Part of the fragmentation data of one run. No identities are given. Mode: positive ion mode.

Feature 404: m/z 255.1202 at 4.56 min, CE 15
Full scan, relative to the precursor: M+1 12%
strong (>30%): 58.055 125.057 126.919 132.904 140.067 151.912 156.889 171.856 172.862 173.019 194.909 198.932 236.212 255.120

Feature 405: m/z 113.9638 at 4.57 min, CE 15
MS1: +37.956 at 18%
strong (>30%): 79.867

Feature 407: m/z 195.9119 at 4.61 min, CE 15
strong (>30%): 77.037 89.939 113.965 115.959 116.155 120.954 136.088 138.964 156.964 193.934

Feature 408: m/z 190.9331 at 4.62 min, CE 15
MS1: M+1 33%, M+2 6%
strong (>30%): 77.038 79.057 107.047 123.891 135.045 135.179 150.913
medium (5-30%): 134.939

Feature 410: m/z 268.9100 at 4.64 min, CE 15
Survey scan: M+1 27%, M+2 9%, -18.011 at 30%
strong (>30%): 80.906 84.969 98.049 131.835 132.902 185.886 198.896 209.941 210.878 212.975 217.856 252.895 265.064 266.992

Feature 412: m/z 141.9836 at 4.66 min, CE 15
strong (>30%): 68.831 104.010 115.502 127.276

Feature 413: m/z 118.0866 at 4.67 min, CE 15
strong (>30%): 118.088

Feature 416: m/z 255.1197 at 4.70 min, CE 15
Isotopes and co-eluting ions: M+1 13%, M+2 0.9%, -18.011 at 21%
strong (>30%): 63.971 113.986 132.902 133.910 148.990 176.856 180.919 185.121 189.865 198.932 206.775 215.885 222.279
medium (5-30%): 71.021

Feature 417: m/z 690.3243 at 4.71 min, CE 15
strong (>30%): 70.066 136.075 165.054 181.063 226.120 235.114 259.757 291.824 433.188 526.222 533.930 541.756 549.618 624.661

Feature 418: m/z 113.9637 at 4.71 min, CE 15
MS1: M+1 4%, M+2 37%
strong (>30%): 62.077 91.624 97.399

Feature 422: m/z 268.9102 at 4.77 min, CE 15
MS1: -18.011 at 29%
strong (>30%): 160.115 230.778 250.061
medium (5-30%): 84.039 95.080 128.062 130.095 178.906 187.058 210.881 220.169 237.257 239.114 255.028

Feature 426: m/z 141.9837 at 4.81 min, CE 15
strong (>30%): 91.119 100.957 102.953 104.010 112.956 115.056

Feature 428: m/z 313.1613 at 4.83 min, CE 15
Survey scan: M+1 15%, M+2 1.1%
strong (>30%): 313.161
medium (5-30%): 50.936 55.948 85.065 127.888 134.829 139.962 156.862 212.864 212.874 216.861 258.799 276.764 310.213

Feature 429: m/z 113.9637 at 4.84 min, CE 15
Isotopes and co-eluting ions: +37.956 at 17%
strong (>30%): 96.241

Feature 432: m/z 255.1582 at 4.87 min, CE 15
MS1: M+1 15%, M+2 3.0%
strong (>30%): 132.901 149.907 156.075 164.924 174.856 181.922 189.867 198.931 199.992 213.865 214.883 215.886 226.073 232.022

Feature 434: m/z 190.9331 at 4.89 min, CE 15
strong (>30%): 55.049 58.957 69.020 105.964 107.050 129.861 135.042 135.047 140.942 152.098 156.813 160.096 182.102 183.047

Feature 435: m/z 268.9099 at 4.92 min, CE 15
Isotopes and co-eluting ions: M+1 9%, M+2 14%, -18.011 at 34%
strong (>30%): 79.057 105.069 112.990 136.967 147.121 148.980 149.907 157.098 175.012 186.886 210.878 217.882 227.855 264.795

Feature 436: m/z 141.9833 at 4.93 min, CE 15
strong (>30%): 74.098 84.082 100.957 140.067

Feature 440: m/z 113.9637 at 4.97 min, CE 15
strong (>30%): 51.055 53.017 68.100 68.904 76.933 80.086 80.897 92.048 95.995 106.898 109.851 110.846

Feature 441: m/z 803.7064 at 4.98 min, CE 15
strong (>30%): 120.081 436.756 710.264 778.373
medium (5-30%): 121.084 169.093 227.282 249.852 360.145 405.337 647.794 751.136 755.019 803.717

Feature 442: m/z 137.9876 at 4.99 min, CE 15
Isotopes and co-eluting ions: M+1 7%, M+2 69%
strong (>30%): 96.961

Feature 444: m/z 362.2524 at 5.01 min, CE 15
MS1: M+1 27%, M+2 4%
strong (>30%): 69.069 84.959 150.917 189.033 202.968 209.886 218.812 220.875 227.151 238.857 243.153 243.161 244.161 282.833

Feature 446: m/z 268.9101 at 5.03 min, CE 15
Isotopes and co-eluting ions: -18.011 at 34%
strong (>30%): 104.876 138.988 142.119 150.973 175.995 220.814 236.207
medium (5-30%): 154.971 169.088 198.935 207.868 209.885 212.016 225.029

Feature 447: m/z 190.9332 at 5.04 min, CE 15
strong (>30%): 68.944 107.050 132.906 134.893 134.905 135.046 153.913

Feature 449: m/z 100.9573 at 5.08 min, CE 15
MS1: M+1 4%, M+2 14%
strong (>30%): 80.525

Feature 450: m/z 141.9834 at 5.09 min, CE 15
strong (>30%): 100.957

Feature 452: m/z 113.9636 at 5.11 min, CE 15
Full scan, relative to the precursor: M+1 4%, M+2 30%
strong (>30%): 52.997 58.991 79.069 85.070 85.973
medium (5-30%): 73.104

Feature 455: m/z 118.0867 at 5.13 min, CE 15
strong (>30%): 59.073 118.086

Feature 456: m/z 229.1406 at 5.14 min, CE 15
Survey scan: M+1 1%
strong (>30%): 132.905 136.872 166.930 190.932
medium (5-30%): 127.968 130.912 136.915 144.080 145.900 149.907 150.914 165.922 167.918 173.927

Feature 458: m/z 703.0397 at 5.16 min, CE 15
strong (>30%): 75.885 166.004 168.159 217.202 341.412 411.757 415.945 501.438 508.097 678.022 697.047 698.851 703.031 703.045

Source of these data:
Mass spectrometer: Waters SYNAPT G2-S
